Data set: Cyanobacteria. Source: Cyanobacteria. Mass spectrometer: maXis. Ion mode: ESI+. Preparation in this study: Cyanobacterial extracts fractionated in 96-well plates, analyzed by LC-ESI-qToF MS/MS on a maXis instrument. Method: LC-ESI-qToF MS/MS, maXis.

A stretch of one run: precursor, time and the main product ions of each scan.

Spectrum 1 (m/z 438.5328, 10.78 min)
173.120 67
177.085 58
188.112 61
214.261 71
242.281 57
265.956 54
279.246 60
315.169 51
325.286 51
369.242 64
369.892 53
371.156 100
372.165 50
373.133 58
427.671 53
435.239 57

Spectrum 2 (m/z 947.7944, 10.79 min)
107.969 8
226.949 32
259.172 8
274.151 10
335.162 10
347.199 9
362.931 13
367.248 10
391.915 9
455.187 8
485.358 100
486.360 37
529.389 19
530.398 11
545.389 9
569.391 9
623.392 10
945.699 10

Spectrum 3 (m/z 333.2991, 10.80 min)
129.988 20
133.096 22
175.110 20
183.110 23
190.967 20
195.145 23
197.973 23
200.003 22
206.088 23
214.043 24
226.952 27
229.121 22
250.270 26
271.243 25
318.204 22
331.184 44
331.209 100
331.248 36

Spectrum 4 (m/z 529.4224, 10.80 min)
159.077 24
163.150 18
203.101 27
204.107 23
219.102 23
226.951 36
232.110 19
233.111 27
249.109 20
275.162 100
276.163 22
345.231 26
347.254 19
378.240 18
429.426 19
470.367 20
487.329 18
527.373 47

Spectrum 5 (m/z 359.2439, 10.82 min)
90.979 6
158.963 100
178.099 7
223.127 11
226.952 86
235.132 7
237.139 8
288.929 7
289.176 10
291.193 13
315.192 9
341.207 21
343.219 12
344.222 7
356.289 8
357.146 34
357.203 32
357.263 23

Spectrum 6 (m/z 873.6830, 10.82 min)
151.075 12
158.959 11
208.136 11
226.954 34
247.132 11
362.928 15
370.313 11
413.268 17
441.296 100
442.301 21
455.270 19
455.311 53
456.316 40
456.504 11
515.886 14
515.970 11
532.914 12
727.446 12

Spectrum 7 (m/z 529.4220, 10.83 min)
96.970 14
203.101 26
219.099 18
221.111 18
232.104 23
239.082 18
261.112 30
275.162 100
276.163 46
287.126 27
345.240 22
346.250 32
347.250 27
487.386 28
511.368 14
526.290 20
527.301 19
527.367 57

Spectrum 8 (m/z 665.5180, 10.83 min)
121.027 36
150.127 19
203.105 51
226.956 44
233.151 26
247.166 23
263.164 20
273.179 21
279.152 21
291.154 20
316.202 31
331.187 38
345.228 32
360.227 19
362.928 27
430.908 26
619.446 31
663.460 100

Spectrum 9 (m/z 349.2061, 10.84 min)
128.058 24
142.122 24
174.145 22
177.091 27
195.170 23
203.137 23
213.153 21
218.176 30
231.081 21
248.181 24
261.217 22
281.258 26
320.256 28
347.152 23
347.214 51
347.258 100
347.324 18

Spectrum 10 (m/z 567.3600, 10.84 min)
131.091 10
151.085 10
158.964 28
175.116 9
226.951 42
265.185 9
282.317 11
294.938 14
351.228 100
352.233 28
362.927 34
389.260 11
430.914 25
522.564 13
553.820 9
564.350 16
564.599 9
565.369 17

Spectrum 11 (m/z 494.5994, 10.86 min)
134.095 8
158.963 14
176.147 8
224.098 8
226.951 45
235.198 10
242.282 13
259.131 7
293.984 8
294.935 11
362.921 9
382.961 8
436.814 8
455.312 100
456.313 40
481.402 8
491.303 11
492.329 11

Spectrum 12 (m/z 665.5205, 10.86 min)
121.026 33
150.127 31
203.104 100
205.121 33
219.136 31
226.947 35
234.160 48
263.164 41
291.156 76
292.164 48
316.191 25
331.186 26
360.231 27
437.222 25
498.901 25
662.488 24
663.453 32
663.467 28

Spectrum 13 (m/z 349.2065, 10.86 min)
171.128 29
173.096 26
188.992 30
197.204 25
198.206 22
213.006 19
218.175 17
227.054 18
265.970 25
271.906 24
291.149 19
302.220 19
305.675 25
346.234 15
347.175 26
347.255 100

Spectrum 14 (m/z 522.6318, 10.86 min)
122.069 35
123.043 34
159.114 32
175.089 32
179.109 75
203.104 32
248.219 32
265.139 36
271.312 50
287.159 36
385.164 40
437.239 36
443.302 53
455.312 100
479.320 36
519.413 52
520.570 38
520.837 40

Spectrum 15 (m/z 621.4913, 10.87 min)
145.096 13
223.129 25
278.160 13
315.179 17
317.209 100
318.210 23
328.245 14
373.272 14
486.362 14
531.362 14
553.426 17
579.402 20
581.479 32
582.479 15
583.480 14
601.436 13
618.891 16
619.430 41

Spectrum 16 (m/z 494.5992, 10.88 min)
163.074 6
212.074 7
226.952 23
242.282 12
270.315 15
303.227 6
318.013 6
352.182 6
394.990 6
434.376 6
455.311 100
456.319 21
461.322 8
465.842 6
491.327 9
491.369 9
492.302 10
492.388 6

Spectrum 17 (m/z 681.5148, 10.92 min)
260.134 37
264.165 43
273.179 38
275.157 91
289.174 40
313.172 46
315.193 76
323.149 37
327.235 57
343.224 49
361.229 72
503.306 44
556.414 46
613.329 38
613.437 38
663.454 48
677.454 51
679.454 100

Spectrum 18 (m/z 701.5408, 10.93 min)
143.106 11
158.964 30
226.952 100
231.129 13
275.162 18
287.163 16
309.164 15
315.195 15
329.242 13
360.237 12
362.924 22
430.912 49
503.311 11
569.406 12
655.486 13
683.577 13
699.419 11
699.476 15

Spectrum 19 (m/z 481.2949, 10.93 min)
123.116 6
141.162 6
155.067 5
228.240 6
228.267 7
237.115 6
283.184 6
291.176 6
293.176 6
365.207 6
372.357 8
414.266 6
441.295 100
442.297 32
463.371 8
478.281 6
478.320 6
479.262 11

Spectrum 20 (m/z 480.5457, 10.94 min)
74.944 9
127.152 13
140.066 11
149.020 17
159.044 10
184.889 9
185.016 11
227.130 10
256.261 17
290.177 11
304.268 10
342.862 10
381.300 9
426.179 11
441.296 100
442.300 52
478.277 9
478.391 12

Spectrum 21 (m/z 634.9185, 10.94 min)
135.127 25
158.964 58
226.951 94
280.158 25
281.176 51
333.207 41
359.214 62
362.928 78
363.925 27
375.224 37
417.297 90
418.300 32
430.912 65
489.351 27
498.900 47
632.456 40
632.543 27
633.386 100

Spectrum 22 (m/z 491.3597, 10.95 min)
107.055 39
158.966 57
239.086 34
242.288 33
270.312 69
275.203 75
321.234 33
346.044 34
347.118 33
352.900 34
392.325 35
405.176 37
447.371 38
448.298 33
455.308 37
488.366 44
489.284 37
489.340 100

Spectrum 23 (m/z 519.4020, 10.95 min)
177.057 30
184.889 28
196.998 32
207.098 27
216.917 52
270.277 28
275.165 80
276.160 31
333.187 31
346.245 36
352.990 32
455.311 32
479.329 29
482.219 30
516.360 40
516.512 54
517.378 100
519.406 36

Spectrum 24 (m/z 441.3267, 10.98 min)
135.004 6
163.145 6
186.218 6
242.287 6
275.105 6
288.145 6
311.180 6
311.299 7
312.325 6
315.154 7
371.161 16
438.237 11
438.503 100
439.149 6
439.244 6
439.277 6
439.351 9
439.503 69

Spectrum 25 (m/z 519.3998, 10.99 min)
136.014 26
147.083 25
247.176 33
250.185 26
253.143 26
263.163 31
265.098 27
270.287 24
275.161 31
276.165 33
371.214 30
398.296 26
441.294 26
455.311 100
516.511 37
516.550 39
517.293 50
517.373 83

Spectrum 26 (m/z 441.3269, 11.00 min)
135.002 7
167.065 6
249.120 7
315.157 18
321.172 7
334.278 6
371.156 6
399.235 6
404.348 6
415.354 6
425.321 6
438.248 10
438.303 7
438.501 100
439.238 15
439.284 11
439.353 7
439.505 89

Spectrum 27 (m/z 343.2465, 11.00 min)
133.081 78
175.952 69
177.110 98
179.104 79
189.091 93
239.130 69
255.228 60
257.107 78
275.158 69
278.901 79
289.319 71
301.080 81
326.177 59
327.204 66
340.679 83
341.124 69
341.209 74
341.265 100

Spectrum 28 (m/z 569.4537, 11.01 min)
136.113 32
158.966 19
163.109 16
165.091 17
192.149 16
226.951 100
254.148 16
289.156 17
294.958 16
305.245 64
306.255 17
351.086 16
362.922 76
425.342 16
430.910 36
441.335 18
510.366 58
566.624 19

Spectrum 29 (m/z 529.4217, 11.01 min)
105.067 49
175.018 44
187.115 42
203.102 55
226.949 43
234.157 64
235.129 45
261.137 44
315.092 44
320.200 42
455.146 44
463.196 41
489.395 50
491.326 100
492.333 44
526.294 57
527.281 45
527.373 70

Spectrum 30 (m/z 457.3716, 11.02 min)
120.967 6
138.104 2
233.088 11
315.152 3
345.216 40
346.216 4
413.259 2
454.280 3
455.312 100
455.779 2

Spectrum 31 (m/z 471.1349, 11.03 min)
116.052 45
172.117 100
175.013 28
226.952 22
265.965 44
268.237 27
277.219 26
286.027 38
289.014 27
327.232 29
334.973 26
382.152 31
429.196 23
433.337 23
457.267 26
469.284 61
469.325 83
469.382 30

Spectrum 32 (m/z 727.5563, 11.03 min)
179.067 30
219.102 100
226.948 46
239.097 27
275.163 35
285.144 59
286.149 31
289.176 43
343.226 31
371.182 58
383.221 40
385.246 29
387.259 46
405.251 37
423.258 28
681.511 46
685.440 65
686.439 34

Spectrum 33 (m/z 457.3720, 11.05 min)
188.099 3
227.066 3
233.091 9
245.306 3
290.898 3
311.300 3
319.216 3
345.215 44
346.221 14
347.218 3
363.231 9
376.189 3
413.268 5
413.333 3
415.298 3
455.207 4
455.312 100
455.391 3

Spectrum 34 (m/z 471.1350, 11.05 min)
116.052 35
158.964 16
167.140 17
172.115 100
205.978 17
210.120 17
270.977 19
286.036 22
327.232 16
427.289 30
431.339 19
457.344 15
462.268 15
467.825 18
468.351 23
469.288 31
469.324 82
469.385 68

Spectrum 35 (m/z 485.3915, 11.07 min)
149.130 33
150.127 29
184.906 32
223.128 27
226.947 26
255.171 32
321.162 26
341.006 29
437.352 27
438.448 27
441.301 100
441.365 38
442.295 83
443.294 40
464.513 36
482.269 53
482.535 86
483.530 42

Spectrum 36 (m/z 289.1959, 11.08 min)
94.997 18
140.113 24
158.113 19
160.133 37
214.230 20
228.159 28
246.142 18
247.036 18
271.197 22
273.142 19
273.216 100
287.078 19
287.149 19
287.171 14
287.319 19

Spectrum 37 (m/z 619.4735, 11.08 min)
150.130 35
197.158 28
226.950 32
264.169 41
265.959 30
303.183 28
311.195 32
315.195 100
316.199 83
332.200 33
345.911 32
352.355 30
390.275 30
489.317 30
581.479 72
582.487 39
616.457 43
617.436 60

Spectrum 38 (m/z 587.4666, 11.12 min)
150.125 7
173.079 11
235.130 12
261.147 25
276.209 8
277.163 8
289.179 12
290.190 9
357.203 7
359.221 18
360.226 18
362.915 9
455.317 14
505.319 8
506.324 9
569.401 8
571.438 9
585.411 100

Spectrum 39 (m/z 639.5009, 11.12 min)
108.083 53
247.130 36
275.161 34
319.178 37
333.205 58
334.204 44
335.218 34
345.243 33
441.286 38
451.313 54
512.386 52
513.355 44
553.388 33
593.416 100
594.428 36
621.447 51
637.441 64
637.510 42

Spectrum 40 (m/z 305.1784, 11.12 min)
159.067 87
257.175 100
276.974 89
303.146 83
303.200 81
303.242 62

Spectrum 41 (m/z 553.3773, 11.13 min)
122.097 6
194.096 7
210.026 10
235.127 6
298.347 6
417.230 6
440.454 6
441.213 22
485.357 6
494.359 6
497.280 100
498.281 46
499.279 13
516.508 6
550.630 23
551.308 12
551.356 43
551.625 28

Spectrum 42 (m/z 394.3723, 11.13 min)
93.087 27
133.973 20
134.096 100
145.106 26
149.022 30
158.976 21
173.092 20
184.130 22
226.953 32
294.839 23
313.200 21
322.255 43
323.259 33
325.259 20
336.264 21
347.186 30
356.270 24
362.695 23

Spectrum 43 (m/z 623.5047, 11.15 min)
151.127 10
189.020 10
319.223 100
320.233 22
327.229 20
328.237 12
343.225 24
347.199 9
519.259 12
520.572 10
555.879 10
581.482 20
582.487 14
620.398 15
620.411 22
620.905 10
621.381 13
621.438 36

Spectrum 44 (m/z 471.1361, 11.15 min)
116.056 14
118.042 6
130.168 6
163.009 7
172.114 16
203.180 6
226.947 7
260.113 7
265.961 12
286.036 7
287.045 7
288.023 10
362.926 7
390.264 6
411.244 6
450.340 6
469.327 100
469.383 20

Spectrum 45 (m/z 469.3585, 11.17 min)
116.051 40
169.119 40
172.119 44
173.109 36
226.943 45
240.289 65
260.080 60
265.961 100
286.031 62
296.330 38
300.162 45
319.225 43
347.086 41
351.198 44
401.165 40
426.299 40
466.526 65
467.215 60

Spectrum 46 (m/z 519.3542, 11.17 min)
199.121 14
217.205 16
235.132 40
239.080 20
243.943 14
249.151 14
303.228 100
304.232 37
307.267 13
385.244 13
416.389 13
441.297 16
453.886 14
455.330 14
516.257 13
516.513 26
517.379 30
517.508 22

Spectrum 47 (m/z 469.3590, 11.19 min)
113.101 31
116.054 53
117.052 31
151.127 33
158.964 40
172.114 100
197.975 33
217.091 34
227.129 36
265.960 76
301.063 33
398.038 44
427.277 35
431.417 33
466.309 40
466.806 33
467.259 35
467.323 41

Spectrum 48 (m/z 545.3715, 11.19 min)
130.158 23
147.078 21
150.128 23
179.067 25
217.199 23
279.195 24
301.208 24
307.254 22
315.184 30
327.227 100
328.225 29
333.151 24
433.321 22
480.203 23
481.268 35
502.402 23
543.319 37
543.504 33

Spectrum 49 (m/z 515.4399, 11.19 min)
130.061 5
153.132 4
169.104 5
193.119 60
226.951 11
235.138 6
235.209 4
237.108 100
238.112 19
239.077 6
243.940 6
281.241 5
303.228 13
305.238 5
430.293 4
471.427 4
513.349 10
513.409 7

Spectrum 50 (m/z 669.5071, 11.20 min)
173.077 17
226.948 24
305.249 17
311.293 19
329.257 38
329.294 19
331.218 18
345.286 19
347.217 18
363.931 24
583.401 20
599.473 19
605.454 30
606.455 40
666.474 35
666.553 18
667.414 23
667.484 100

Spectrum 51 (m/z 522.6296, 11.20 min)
116.104 24
121.102 20
130.158 22
155.074 20
239.077 26
240.080 21
241.074 39
253.147 21
303.230 100
304.234 32
320.856 31
454.484 22
455.316 44
457.326 24
464.522 41
519.319 71
520.320 53
521.024 23

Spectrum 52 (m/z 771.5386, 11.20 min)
158.964 38
226.953 100
227.144 23
247.164 22
275.157 31
287.197 25
315.190 35
362.926 39
379.208 44
387.245 29
402.290 25
403.292 24
430.911 32
471.111 24
586.406 22
705.498 26
727.399 25
767.521 24

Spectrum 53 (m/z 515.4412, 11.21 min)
193.119 100
194.121 8
197.114 2
226.951 5
237.110 98
238.113 15
239.113 3
303.228 3
362.931 2
471.416 3
472.424 4
513.406 2

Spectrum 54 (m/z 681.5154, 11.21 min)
234.159 35
235.129 34
249.144 20
274.191 19
275.159 85
289.176 64
291.156 75
315.193 100
331.186 27
343.222 36
344.229 23
345.240 17
359.218 49
360.226 54
361.230 36
362.237 22
485.361 17
555.401 38

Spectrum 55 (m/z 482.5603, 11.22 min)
116.034 15
155.853 18
157.811 15
171.042 14
177.964 15
214.250 15
254.284 15
256.027 15
258.275 18
298.145 15
413.325 17
420.770 16
435.386 16
441.298 100
442.299 32
443.300 23
464.514 25
480.515 21

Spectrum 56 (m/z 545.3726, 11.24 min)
95.086 22
130.158 31
226.945 27
239.081 48
257.155 18
266.279 18
267.097 17
301.215 19
315.193 59
321.233 19
327.233 62
329.244 48
469.327 37
470.331 26
481.265 22
530.556 22
543.315 65
543.396 100

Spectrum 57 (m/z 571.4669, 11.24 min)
105.073 12
145.058 13
210.114 12
217.111 14
237.198 13
243.942 17
286.031 11
286.223 16
339.373 12
353.246 100
354.244 39
354.285 12
360.175 12
507.159 13
568.399 20
569.310 39
569.417 28
569.497 14

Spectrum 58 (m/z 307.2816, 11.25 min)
147.112 6
149.023 4
149.042 5
157.110 4
161.091 4
172.095 4
239.158 4
241.193 4
246.229 4
260.212 5
261.218 4
276.179 4
291.244 4
305.158 100
305.237 4
305.278 6
305.293 4

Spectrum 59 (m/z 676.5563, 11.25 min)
147.119 41
226.949 28
235.127 33
249.147 47
275.158 73
275.202 38
289.176 100
291.156 93
305.249 62
315.195 72
331.188 32
343.219 35
359.213 60
360.224 74
361.231 57
474.412 30
555.393 50
673.453 50

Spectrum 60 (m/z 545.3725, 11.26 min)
190.140 20
226.948 25
279.210 23
301.225 31
305.245 21
307.261 26
315.194 44
327.226 24
329.240 21
343.227 25
469.345 25
478.756 21
481.255 32
503.477 24
542.545 28
543.326 37
543.402 100
543.563 29
